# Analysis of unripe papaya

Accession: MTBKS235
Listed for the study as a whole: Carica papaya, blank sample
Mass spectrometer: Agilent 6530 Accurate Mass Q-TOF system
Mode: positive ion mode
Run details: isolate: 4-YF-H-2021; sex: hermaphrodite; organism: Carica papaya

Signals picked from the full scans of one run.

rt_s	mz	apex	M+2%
186	124.960	1.4e3	-
187	159.972	1.2e3	-
188	176.930	2.3e3	-
189	186.963	1.7e3	-
189	200.000	2.1e3	-
189	99.926	1.4e3	-
189	172.971	1.2e3	-
189	100.933	1.2e3	-
190	249.995	1.8e3	-
190	121.140	1.5e3	-
191	186.960	1.7e3	-
191	156.969	1.3e3	-
191	140.954	3.0e3	-
192	176.028	1.4e3	-
192	121.137	1.2e3	-
192	99.928	1.3e3	-
193	176.930	2.0e3	-
193	139.966	1.7e3	-
193	156.973	1.3e3	-
193	149.045	1.3e3	-
194	959.965	1.5e3	-
194	99.926	1.4e3	-
194	133.066	1.4e3	-
194	232.980	2.9e3	-
195	145.049	1.4e3	-
195	182.982	3.0e3	-
196	131.930	1.6e3	-
197	249.995	1.8e3	-
197	139.966	1.6e3	-
197	114.979	1.4e3	-
197	276.142	1.3e3	-
197	193.929	1.3e3	-
198	114.982	1.7e3	-
198	145.048	1.5e3	-
199	172.971	1.7e3	-
201	149.043	1.2e3	-
202	959.968	1.2e3	-
203	154.966	1.3e3	-
203	191.955	1.3e3	-
204	142.962	2.0e3	-
204	149.046	1.4e3	-
204	133.066	1.5e3	-
204	99.968	1.3e3	-
205	139.966	1.6e3	-
205	77.501	1.4e3	-
206	191.955	1.3e3	-
206	175.015	1.2e3	-
206	959.964	1.6e3	-
207	434.237	1.5e3	-
207	154.967	1.4e3	-
208	122.053	2.6e3	-
209	200.000	1.5e3	-
209	176.930	2.0e3	-
209	172.975	1.3e3	-
210	129.970	1.2e3	-
211	149.044	1.3e3	-
212	89.940	1.4e3	-
212	100.935	1.2e3	-
213	124.962	1.2e3	-
213	199.999	2.0e3	-
214	98.982	2.4e3	-
214	154.967	1.2e3	-
215	109.944	1.3e3	-
215	193.930	1.2e3	-
215	299.122	1.3e3	-
215	100.938	1.2e3	-
217	159.968	1.4e3	-
218	114.981	1.7e3	-
218	191.957	1.2e3	-
218	121.139	1.5e3	-
220	172.974	1.3e3	-
220	186.959	1.8e3	-
220	146.081	1.5e3	-
220	98.982	2.5e3	-
221	200.000	1.9e3	-
221	77.502	1.3e3	-
222	143.961	1.3e3	-
223	122.054	2.6e3	-
223	100.937	1.2e3	-
225	157.966	2.8e3	-
227	959.965	1.8e3	-
227	139.966	1.7e3	-
227	186.963	1.6e3	-
227	249.995	1.4e3	-
228	182.983	2.8e3	-
228	140.953	2.8e3	-
228	126.967	1.4e3	-
229	186.960	1.3e3	-
230	140.956	2.2e3	-
230	100.932	1.2e3	-
231	176.930	1.8e3	-
232	131.930	1.3e3	-
232	186.958	2.0e3	-
233	142.962	1.8e3	-
233	143.959	1.2e3	-
233	154.966	1.1e3	-
234	172.974	1.6e3	-
234	186.961	1.5e3	-
236	159.968	1.4e3	-
236	109.944	1.2e3	-
